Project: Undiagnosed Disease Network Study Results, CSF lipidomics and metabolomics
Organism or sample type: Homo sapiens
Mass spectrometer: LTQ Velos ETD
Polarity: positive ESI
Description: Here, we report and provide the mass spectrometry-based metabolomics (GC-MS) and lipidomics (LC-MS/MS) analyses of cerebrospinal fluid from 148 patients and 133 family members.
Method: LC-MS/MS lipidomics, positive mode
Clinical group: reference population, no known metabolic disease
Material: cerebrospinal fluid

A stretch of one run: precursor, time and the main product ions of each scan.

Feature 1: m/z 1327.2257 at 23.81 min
pk 617.2302 23
pk 881.7056 18
pk 967.0031 16
pk 980.1859 25
pk 1061.9347 19
pk 1096.1727 18
pk 1101.0521 33
pk 1115.2439 40
pk 1115.8821 23
pk 1189.0675 69
pk 1201.6941 20
pk 1203.3556 19
pk 1205.1680 56
pk 1210.8042 29
pk 1219.2195 19
pk 1221.2795 100
pk 1239.7974 16
pk 1259.8821 23
pk 1265.8936 74
pk 1267.7694 23
pk 1269.8911 27
pk 1270.6649 17
pk 1277.1464 50
pk 1278.9851 20
pk 1292.3651 70
pk 1292.9861 79
pk 1295.1849 28
pk 1309.9321 44

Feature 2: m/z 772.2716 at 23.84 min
pk 147.0655 22
pk 149.0447 35
pk 207.0322 30
pk 221.0841 100
pk 225.0427 41
pk 239.0948 18
pk 281.0509 42
pk 295.1028 19
pk 299.0615 18
pk 355.0696 9
pk 369.1215 7

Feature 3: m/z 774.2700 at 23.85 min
pk 147.0656 23
pk 149.0448 41
pk 150.0434 5
pk 151.0419 6
pk 207.0322 33
pk 208.0323 7
pk 209.0280 7
pk 221.0841 100
pk 222.0846 26
pk 223.0806 29
pk 225.0427 41
pk 226.0431 11
pk 227.0389 11
pk 239.0949 19
pk 240.0948 5
pk 241.0915 5
pk 281.0512 38
pk 282.0502 14
pk 283.0480 16
pk 295.1026 13
pk 296.1034 6
pk 297.1007 8
pk 299.0614 13
pk 300.0612 6
pk 301.0589 7
pk 355.0680 4
pk 357.0665 4

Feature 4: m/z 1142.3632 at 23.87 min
pk 637.5232 12
pk 639.0395 65
pk 825.6183 23
pk 832.8044 33
pk 841.4200 14
pk 967.2015 38
pk 981.1902 45
pk 1044.7402 15
pk 1084.8811 23
pk 1085.9091 75
pk 1087.6080 24
pk 1092.9265 36
pk 1094.1737 15
pk 1096.6379 47
pk 1107.3055 9
pk 1120.6604 19
pk 1125.5170 15
pk 1126.3468 100
pk 1130.4340 9

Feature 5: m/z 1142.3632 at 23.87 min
pk 341.1201 20
pk 412.0253 14
pk 465.5125 27
pk 501.2317 20
pk 611.4097 21
pk 710.5499 16
pk 726.4070 62
pk 783.4058 8
pk 818.1623 10
pk 843.0397 7
pk 885.8391 11
pk 891.2033 18
pk 965.1834 15
pk 980.6649 8
pk 1025.9280 11
pk 1051.5984 10
pk 1057.3918 7
pk 1058.0167 17
pk 1059.8265 6
pk 1067.9402 31
pk 1084.5823 100
pk 1086.8552 11
pk 1088.8054 39
pk 1098.8125 38
pk 1100.5356 38
pk 1104.7739 34
pk 1115.7051 26

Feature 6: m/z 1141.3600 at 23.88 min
pk 444.4482 20
pk 537.1966 16
pk 695.8198 11
pk 699.6389 15
pk 707.7039 22
pk 795.5693 34
pk 809.9002 14
pk 820.9257 71
pk 821.7891 29
pk 905.0564 14
pk 905.7276 41
pk 909.8904 28
pk 979.2178 8
pk 997.1598 26
pk 1025.0779 9
pk 1053.1466 87
pk 1056.7078 100
pk 1077.1219 27
pk 1081.0217 8
pk 1083.7101 14
pk 1085.8475 41
pk 1087.8840 12
pk 1101.8043 11
pk 1103.4698 12
pk 1105.2327 56
pk 1122.8086 68
pk 1123.9908 24
pk 1125.5455 29

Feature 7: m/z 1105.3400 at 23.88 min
pk 109.8884 17
pk 118.8702 15
pk 156.8647 16
pk 158.0217 20
pk 237.0788 100
pk 238.0802 45
pk 239.0765 44
pk 320.0644 18
pk 412.4057 16
pk 458.8677 18
pk 481.1422 16
pk 572.9287 16
pk 628.1710 18
pk 649.1965 18
pk 718.6371 18
pk 825.9578 22
pk 1096.2860 21

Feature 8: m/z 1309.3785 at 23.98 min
pk 281.1927 5
pk 341.0375 4
pk 355.0810 18
pk 356.0912 5
pk 357.0958 11
pk 371.1949 6
pk 429.0527 26
pk 430.1356 10
pk 431.1182 11
pk 445.2197 8
pk 503.1273 16
pk 504.1110 5
pk 505.1465 10
pk 1023.3358 5
pk 1259.4463 10
pk 1261.0981 100
pk 1275.0188 14

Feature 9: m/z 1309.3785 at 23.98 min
pk 267.0503 4
pk 280.9826 6
pk 341.0586 10
pk 342.1447 4
pk 354.9918 41
pk 356.0569 25
pk 372.1375 7
pk 429.0955 36
pk 429.9854 21
pk 503.1577 25
pk 504.0439 11
pk 577.0197 8
pk 652.0064 5
pk 800.0725 6
pk 978.1820 5
pk 1244.2332 8
pk 1259.1719 49
pk 1260.2310 100
pk 1274.2001 22

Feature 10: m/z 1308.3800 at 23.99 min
pk 280.9995 13
pk 340.9595 20
pk 355.0508 47
pk 371.0934 6
pk 429.0700 62
pk 445.1439 7
pk 503.0792 49
pk 577.2081 11
pk 1257.3859 14
pk 1258.0427 5
pk 1259.0364 100
pk 1272.7114 11
pk 1273.4043 19

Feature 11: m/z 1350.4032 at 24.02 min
pk 1010.9487 100
pk 1104.8647 24
pk 1214.2605 79
pk 1234.3937 54
pk 1262.1964 94
pk 1268.8151 9
pk 1290.8761 40
pk 1296.4031 23
pk 1302.6514 46

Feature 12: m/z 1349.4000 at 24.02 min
pk 669.0554 31
pk 794.5443 19
pk 891.1188 7
pk 905.4937 5
pk 1096.3794 11
pk 1158.9744 11
pk 1216.3906 14
pk 1259.6937 8
pk 1286.8844 14
pk 1298.3112 20
pk 1302.8879 22
pk 1305.5131 20
pk 1310.6906 41
pk 1328.5437 23
pk 1331.0552 17
pk 1331.9470 100

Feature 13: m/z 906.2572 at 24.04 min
pk 147.0657 23
pk 149.0450 36
pk 207.0325 20
pk 221.0845 78
pk 225.0431 28
pk 239.0951 15
pk 266.9992 18
pk 281.0513 58
pk 285.0097 20
pk 295.1029 5
pk 299.0620 25
pk 326.9661 7
pk 341.0179 98
pk 344.9768 6
pk 355.0703 100
pk 359.0287 43
pk 400.9849 23
pk 415.0371 19
pk 429.0887 33
pk 475.0038 6

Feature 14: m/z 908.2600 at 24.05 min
pk 147.0655 33
pk 149.0447 54
pk 207.0323 23
pk 221.0842 100
pk 222.0847 23
pk 223.0804 17
pk 225.0428 35
pk 239.0948 19
pk 266.9987 22
pk 281.0510 67
pk 282.0515 24
pk 283.0482 21
pk 285.0094 22
pk 299.0616 27
pk 341.0173 90
pk 342.0179 42
pk 343.0153 46
pk 355.0699 93
pk 356.0703 40
pk 357.0673 49
pk 359.0281 39
pk 360.0286 18
pk 361.0260 22
pk 400.9844 16
pk 415.0364 15
pk 429.0883 22
pk 430.0899 16
pk 431.0865 20

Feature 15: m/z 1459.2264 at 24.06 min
pk 1161.0360 9
pk 1235.0125 7
pk 1248.2889 6
pk 1249.0240 20
pk 1262.9415 5
pk 1322.0861 5
pk 1323.0176 22
pk 1336.9149 100
pk 1352.8516 34
pk 1410.5150 6
pk 1411.1915 24
pk 1424.9890 36
pk 1427.0920 10
pk 1443.1348 9

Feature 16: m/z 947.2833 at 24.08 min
pk 628.0150 14
pk 760.9382 9
pk 801.7505 17
pk 822.9397 13
pk 837.8044 11
pk 844.6614 21
pk 852.7211 5
pk 862.3618 16
pk 865.1036 13
pk 879.5339 19
pk 888.9293 8
pk 889.8938 31
pk 904.0710 7
pk 907.9399 11
pk 911.7720 80
pk 912.3929 27
pk 918.8837 39
pk 928.8975 100
pk 929.8606 18
pk 930.7713 27

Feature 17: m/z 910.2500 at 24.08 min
pk 147.0654 37
pk 149.0447 63
pk 207.0318 29
pk 221.0842 100
pk 222.0847 34
pk 223.0805 44
pk 225.0428 36
pk 239.0944 19
pk 266.9989 19
pk 281.0510 56
pk 282.0514 32
pk 283.0481 49
pk 285.0090 18
pk 299.0616 27
pk 341.0171 63
pk 342.0174 53
pk 343.0149 89
pk 344.0152 31
pk 355.0697 67
pk 356.0703 55
pk 357.0674 94
pk 358.0676 35
pk 359.0332 29
pk 360.0289 23
pk 361.0259 37
pk 402.9814 20
pk 429.0883 20
pk 431.0868 28

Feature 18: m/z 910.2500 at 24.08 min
pk 266.9763 4
pk 269.0082 6
pk 281.0096 8
pk 282.0353 6
pk 283.0109 9
pk 341.0325 12
pk 342.0179 12
pk 343.0098 25
pk 343.9849 7
pk 345.0209 5
pk 355.0377 33
pk 356.0508 29
pk 357.0447 47
pk 358.1016 15
pk 359.0553 13
pk 429.0669 42
pk 430.1027 49
pk 431.0719 100
pk 432.0633 47
pk 433.0385 38
pk 505.1725 5
pk 506.0623 4
pk 893.3019 10

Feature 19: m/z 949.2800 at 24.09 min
pk 280.0397 15
pk 429.0278 22
pk 639.5442 16
pk 824.6292 34
pk 845.0485 14
pk 854.6246 27
pk 873.6531 8
pk 889.1508 100
pk 890.4219 14
pk 891.7072 29
pk 897.5307 40
pk 899.5566 14
pk 906.6318 27
pk 911.6213 43
pk 912.5514 28
pk 913.6445 90
pk 921.5503 29
pk 930.7108 57
pk 931.6670 31
pk 932.7947 23
pk 944.6346 17

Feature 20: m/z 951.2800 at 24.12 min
pk 201.1666 24
pk 529.6329 61
pk 574.4693 46
pk 595.8616 38
pk 608.9744 48
pk 634.4524 28
pk 650.6927 100
pk 788.9566 17
pk 791.7095 25
pk 821.3963 56
pk 833.6281 46
pk 862.9940 48
pk 863.6852 20
pk 891.5010 48
pk 910.6232 42
pk 911.7834 69
pk 912.7112 64
pk 913.4550 27
pk 914.7315 50
pk 915.7768 19
pk 918.1423 30
pk 918.9030 20
pk 921.1970 31
pk 923.7319 34
pk 926.8815 61
pk 932.8926 22
pk 933.6349 21
pk 935.0703 74

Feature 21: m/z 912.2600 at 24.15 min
pk 147.0652 39
pk 149.0444 62
pk 151.0421 30
pk 221.0844 51
pk 222.0846 31
pk 223.0799 48
pk 283.0477 63
pk 342.0156 29
pk 343.0140 91
pk 344.0123 56
pk 345.0112 36
pk 355.0651 29
pk 356.0697 43
pk 357.0673 100
pk 358.0666 60
pk 359.0682 41
pk 360.0410 30
pk 896.1955 37

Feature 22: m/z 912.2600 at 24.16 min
pk 269.0273 8
pk 281.1249 8
pk 282.0297 6
pk 283.0173 13
pk 284.0425 8
pk 285.0847 6
pk 341.0316 9
pk 342.0131 10
pk 342.9858 22
pk 343.9507 17
pk 344.9944 13
pk 355.0382 23
pk 356.0544 28
pk 357.0258 49
pk 358.0360 34
pk 359.0464 29
pk 360.0497 11
pk 361.0582 7
pk 429.0636 25
pk 430.0626 38
pk 431.1019 100
pk 432.0738 86
pk 433.0322 90
pk 434.0330 34
pk 435.0167 13
pk 507.1480 7
pk 893.8690 6
pk 895.0363 17

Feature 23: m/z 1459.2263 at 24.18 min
pk 1145.9420 5
pk 1159.2183 5
pk 1159.9774 7
pk 1233.8307 21
pk 1247.0033 8
pk 1248.1454 30
pk 1262.0614 7
pk 1321.1658 13
pk 1322.0647 62
pk 1335.2709 23
pk 1336.0983 100
pk 1351.1860 10
pk 1352.1886 31
pk 1409.4724 15
pk 1410.1996 41
pk 1423.4993 4
pk 1424.1666 8
pk 1425.9401 22
pk 1442.2104 5

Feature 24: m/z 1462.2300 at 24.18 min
pk 1161.9674 5
pk 1163.0458 10
pk 1177.0931 4
pk 1234.9554 4
pk 1236.1146 8
pk 1237.0237 14
pk 1249.0731 5
pk 1250.0007 9
pk 1251.0275 22
pk 1264.9889 7
pk 1322.8889 7
pk 1324.0865 14
pk 1324.9784 48
pk 1336.9026 9
pk 1338.1543 33
pk 1339.0103 100
pk 1354.2312 11
pk 1355.1073 23
pk 1412.5023 22
pk 1413.1918 41
pk 1427.0360 14
pk 1428.1636 4
pk 1429.0924 15
pk 1444.1506 4
pk 1445.0591 7

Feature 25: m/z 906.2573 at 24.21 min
pk 147.0653 24
pk 149.0445 36
pk 207.0321 22
pk 221.0841 73
pk 225.0427 32
pk 239.0947 16
pk 266.9987 19
pk 281.0508 62
pk 285.0094 19
pk 295.1037 4
pk 299.0610 24
pk 326.9668 8
pk 341.0173 98
pk 344.9781 4
pk 355.0695 100
pk 359.0280 41
pk 400.9841 22
pk 415.0358 22
pk 429.0876 28
pk 475.0020 4

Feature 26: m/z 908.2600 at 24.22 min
pk 147.0650 28
pk 149.0445 46
pk 207.0317 24
pk 221.0839 100
pk 222.0848 21
pk 223.0811 15
pk 225.0419 28
pk 239.0942 17
pk 266.9987 23
pk 281.0509 55
pk 282.0517 16
pk 283.0482 19
pk 285.0089 22
pk 299.0615 25
pk 341.0172 82
pk 342.0177 31
pk 343.0144 44
pk 355.0695 80
pk 356.0713 40
pk 357.0667 39
pk 359.0286 32
pk 360.0280 15
pk 361.0240 15
pk 400.9823 16
pk 402.9823 13
pk 429.0881 23
pk 430.0890 12
pk 431.0847 17

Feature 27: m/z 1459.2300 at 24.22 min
pk 1161.1160 5
pk 1162.0402 6
pk 1235.1162 5
pk 1236.0935 19
pk 1249.1095 11
pk 1250.1146 25
pk 1263.3605 4
pk 1264.1660 11
pk 1323.1814 16
pk 1324.1128 54
pk 1336.1403 7
pk 1337.3430 30
pk 1338.2578 100
pk 1353.6042 19
pk 1354.3634 20
pk 1411.4839 18
pk 1412.2108 54
pk 1426.1107 14
pk 1427.5018 7
pk 1428.2345 13
pk 1443.9827 11

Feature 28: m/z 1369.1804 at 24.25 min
pk 1174.0049 5
pk 1247.2415 4
pk 1248.0181 20
pk 1335.9772 100
pk 1351.9630 13

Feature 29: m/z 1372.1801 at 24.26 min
pk 1250.2446 5
pk 1251.1627 28
pk 1338.5674 41
pk 1339.1887 100
pk 1354.5551 6
pk 1355.1899 8

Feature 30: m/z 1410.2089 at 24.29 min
pk 714.9471 9
pk 831.0846 9
pk 937.1582 22
pk 992.6841 29
pk 1011.1302 18
pk 1015.7107 10
pk 1114.1241 13
pk 1141.1917 26
pk 1161.1273 12
pk 1208.6301 16
pk 1234.0588 29
pk 1235.0443 15
pk 1247.8118 23
pk 1249.2332 26
pk 1263.3851 14
pk 1267.8142 9
pk 1292.8193 10
pk 1295.6788 25
pk 1307.2576 42
pk 1321.3434 38
pk 1323.1912 100
pk 1325.8724 23
pk 1360.4008 28
pk 1361.9508 10
pk 1379.9042 21
pk 1382.5774 16
pk 1393.7256 14
pk 1394.7279 41

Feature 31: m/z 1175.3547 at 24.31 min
pk 223.0631 6
pk 237.0790 100
pk 238.0797 18
pk 239.0750 12
pk 371.2513 4

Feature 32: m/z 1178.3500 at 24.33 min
pk 91.0364 6
pk 237.0792 100
pk 238.0799 37
pk 239.0760 31
pk 309.9353 6
pk 368.9163 7
pk 438.4909 7
pk 497.8541 6
pk 524.4751 7
pk 592.5334 7
pk 691.2050 7
pk 695.7770 8
pk 740.9088 7
pk 949.3048 6
pk 957.9222 8

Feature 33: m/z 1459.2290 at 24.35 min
pk 1161.0453 7
pk 1175.0879 9
pk 1234.1705 6
pk 1235.0986 17
pk 1248.0099 11
pk 1249.0310 40
pk 1262.4437 4
pk 1322.0437 14
pk 1323.1427 55
pk 1335.0624 6
pk 1336.2864 31
pk 1337.1411 100
pk 1351.9108 5
pk 1352.9954 31
pk 1410.3070 11
pk 1411.2460 45
pk 1424.5507 11
pk 1425.2261 28
pk 1426.8053 11
pk 1443.2955 7

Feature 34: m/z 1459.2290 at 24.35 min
pk 1159.9829 9
pk 1174.1099 6
pk 1233.5055 7
pk 1234.1257 12
pk 1246.9886 5
pk 1248.0797 28
pk 1262.0166 7
pk 1321.0819 9
pk 1322.0626 43
pk 1335.9650 100
pk 1351.4772 8
pk 1352.1968 17
pk 1410.1830 32
pk 1423.5438 13
pk 1424.2397 22
pk 1426.1265 8
pk 1442.0530 8

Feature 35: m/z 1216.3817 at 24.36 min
pk 309.2672 18
pk 763.7845 65
pk 916.1397 45
pk 923.5954 22
pk 965.5894 58
pk 1055.2036 90
pk 1074.6750 25
pk 1100.9922 27
pk 1127.3201 32
pk 1128.3578 25
pk 1129.1371 100
pk 1132.6046 32
pk 1157.8586 34
pk 1159.5000 46
pk 1164.7253 17
pk 1178.9310 76
pk 1180.5818 14
pk 1182.6722 57
pk 1198.3892 36
pk 1214.7063 95

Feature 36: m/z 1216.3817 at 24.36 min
pk 601.3733 19
pk 623.4399 29
pk 682.8135 18
pk 698.7588 6
pk 787.8445 34
pk 849.5107 50
pk 952.1560 45
pk 958.7238 36
pk 1056.0413 70
pk 1074.7811 27
pk 1086.6981 53
pk 1098.1455 38
pk 1112.2556 8
pk 1113.1304 19
pk 1128.1071 87
pk 1131.0477 8
pk 1156.1790 9
pk 1158.9983 59
pk 1163.7683 10
pk 1171.9244 9
pk 1176.9097 19
pk 1179.2258 39
pk 1189.5913 40
pk 1197.3685 13
pk 1198.6898 100
pk 1213.8420 24

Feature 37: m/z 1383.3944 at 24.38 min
pk 281.2097 7
pk 326.0977 6
pk 326.9741 9
pk 342.0156 5
pk 355.0540 38
pk 356.0440 22
pk 357.1179 7
pk 371.0516 5
pk 429.1445 39
pk 430.1676 19
pk 431.1390 12
pk 503.1657 10
pk 504.1245 10
pk 505.1542 12
pk 593.9083 7
pk 651.3461 6
pk 653.0308 6
pk 1097.2435 9
pk 1190.9265 5
pk 1240.8083 6
pk 1317.5322 6
pk 1319.3829 9
pk 1332.5632 7
pk 1333.3079 6
pk 1334.6686 47
pk 1335.3838 100
pk 1348.5520 14
pk 1349.4440 36

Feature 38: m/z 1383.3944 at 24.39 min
pk 281.2317 9
pk 340.9151 9
pk 355.2203 50
pk 356.1086 15
pk 369.3652 4
pk 429.0342 42
pk 430.0538 27
pk 445.1714 7
pk 503.1950 24
pk 504.0261 20
pk 1013.1263 5
pk 1111.6157 6
pk 1317.5081 8
pk 1318.3069 7
pk 1331.8927 5
pk 1333.4650 33
pk 1334.3336 100
pk 1348.4773 28

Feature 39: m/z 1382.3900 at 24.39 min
pk 281.0689 7
pk 324.8828 8
pk 340.9860 29
pk 355.0574 65
pk 359.1888 7
pk 370.8480 4
pk 414.9628 6
pk 429.0538 99
pk 445.1574 10
pk 503.0021 57
pk 577.1956 5
pk 799.4484 10
pk 1094.4226 6
pk 1095.6501 6
pk 1109.7722 7
pk 1315.4867 5
pk 1316.3854 5
pk 1317.3623 4
pk 1330.5682 7
pk 1331.4958 13
pk 1332.6520 79
pk 1333.2655 100
pk 1345.9127 9
pk 1347.2701 57

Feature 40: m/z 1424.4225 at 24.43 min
pk 355.0130 15
pk 998.8702 16
pk 1063.2311 44
pk 1115.2332 38
pk 1186.3870 26
pk 1203.9193 79
pk 1232.9507 32
pk 1248.9133 62
pk 1321.2214 22
pk 1337.1584 100
pk 1358.4004 40
pk 1369.3182 37
pk 1394.8026 17

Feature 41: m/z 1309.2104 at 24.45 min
pk 1100.9878 8
pk 1115.1128 4
pk 1188.1110 5
pk 1189.0515 32
pk 1276.9977 100
pk 1293.0087 21

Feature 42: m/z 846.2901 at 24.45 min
pk 147.0654 19
pk 149.0447 31
pk 207.0322 31
pk 221.0841 100
pk 225.0427 43
pk 239.0947 19
pk 281.0509 40
pk 295.1027 23
pk 299.0614 17
pk 355.0701 11
pk 369.1215 7

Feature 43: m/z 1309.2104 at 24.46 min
pk 1100.0369 9
pk 1114.0929 7
pk 1187.1696 7
pk 1188.1274 35
pk 1276.0743 100
pk 1292.0911 25

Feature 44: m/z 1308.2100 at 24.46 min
pk 1099.1323 11
pk 1112.9755 8
pk 1186.9813 44
pk 1275.0588 100
pk 1291.0795 26

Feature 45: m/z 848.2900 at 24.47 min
pk 147.0653 21
pk 149.0447 40
pk 151.0415 5
pk 207.0321 33
pk 208.0317 8
pk 209.0278 7
pk 221.0840 100
pk 222.0847 25
pk 223.0805 20
pk 225.0428 42
pk 226.0432 9
pk 227.0390 7
pk 239.0947 22
pk 240.0970 5
pk 241.0916 5
pk 281.0505 34
pk 282.0508 12
pk 283.0482 14
pk 295.1027 17
pk 296.1032 7
pk 297.1003 7
pk 299.0616 13
pk 300.0618 4
pk 301.0580 6
pk 355.0704 5
pk 357.0645 5
pk 369.1259 4

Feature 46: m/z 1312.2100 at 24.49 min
pk 1103.1124 12
pk 1117.0865 6
pk 1189.1149 6
pk 1190.4753 19
pk 1191.0972 43
pk 1205.1664 4
pk 1278.4954 31
pk 1279.1422 100
pk 1294.5476 19
pk 1295.1896 28

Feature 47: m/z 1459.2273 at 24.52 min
pk 1234.1497 4
pk 1235.0574 7
pk 1249.0001 37
pk 1322.1394 6
pk 1323.2500 35
pk 1335.0286 7
pk 1336.4047 30
pk 1337.2694 100
pk 1352.9641 37
pk 1410.6707 17
pk 1411.3055 27
pk 1424.5288 12
pk 1425.2209 25
pk 1427.2820 6
pk 1443.2391 13

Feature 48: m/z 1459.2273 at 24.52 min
pk 1159.1899 5
pk 1160.1517 5
pk 1234.1415 12
pk 1247.2008 9
pk 1248.2393 27
pk 1262.1166 6
pk 1321.1183 11
pk 1322.2189 29
pk 1335.3182 27
pk 1336.1912 100
pk 1351.0735 10
pk 1352.1440 34
pk 1409.3580 7
pk 1410.2299 34
pk 1423.4648 8
pk 1424.2437 38
pk 1425.4142 7
pk 1426.2683 11
pk 1442.2527 9

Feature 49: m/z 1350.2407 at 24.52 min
pk 355.1074 10
pk 501.6930 19
pk 609.0730 26
pk 610.7174 10
pk 1019.1060 25
pk 1062.7690 26
pk 1086.9357 21
pk 1121.9579 51
pk 1161.7377 36
pk 1173.9681 8
pk 1188.3090 37
pk 1236.2715 35
pk 1243.4966 66
pk 1283.4956 26
pk 1286.0549 67
pk 1289.5027 100
pk 1294.6141 31
pk 1297.0386 17
pk 1299.0940 60
pk 1302.9573 28
pk 1332.6655 57

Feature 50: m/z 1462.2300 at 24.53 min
pk 1162.0973 5
pk 1162.9962 7
pk 1177.0762 5
pk 1236.0378 7
pk 1237.1625 14
pk 1249.1835 8
pk 1250.1918 12
pk 1251.0291 28
pk 1265.2285 5
pk 1324.2728 11
pk 1325.0917 31
pk 1337.2440 11
pk 1338.3218 38
pk 1339.1956 100
pk 1353.2639 5
pk 1354.2628 14
pk 1355.1135 37
pk 1413.0212 44
pk 1426.5745 14
pk 1427.2993 30
pk 1428.3696 5
pk 1429.1953 12
pk 1445.2065 6

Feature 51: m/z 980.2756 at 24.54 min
pk 147.0656 31
pk 149.0448 52
pk 207.0324 24
pk 221.0843 84
pk 222.0847 8
pk 225.0429 35
pk 239.0950 15
pk 266.9990 19
pk 281.0511 100
pk 282.0516 15
pk 285.0096 19
pk 295.1030 5
pk 299.0617 43
pk 300.0618 5
pk 326.9659 12
pk 341.0177 88
pk 342.0179 17
pk 344.9766 9
pk 355.0701 72
pk 356.0704 14
pk 359.0284 39
pk 360.0288 7
pk 400.9849 16
pk 415.0367 33
pk 416.0370 9
pk 429.0883 19
pk 430.0898 4
pk 475.0035 6
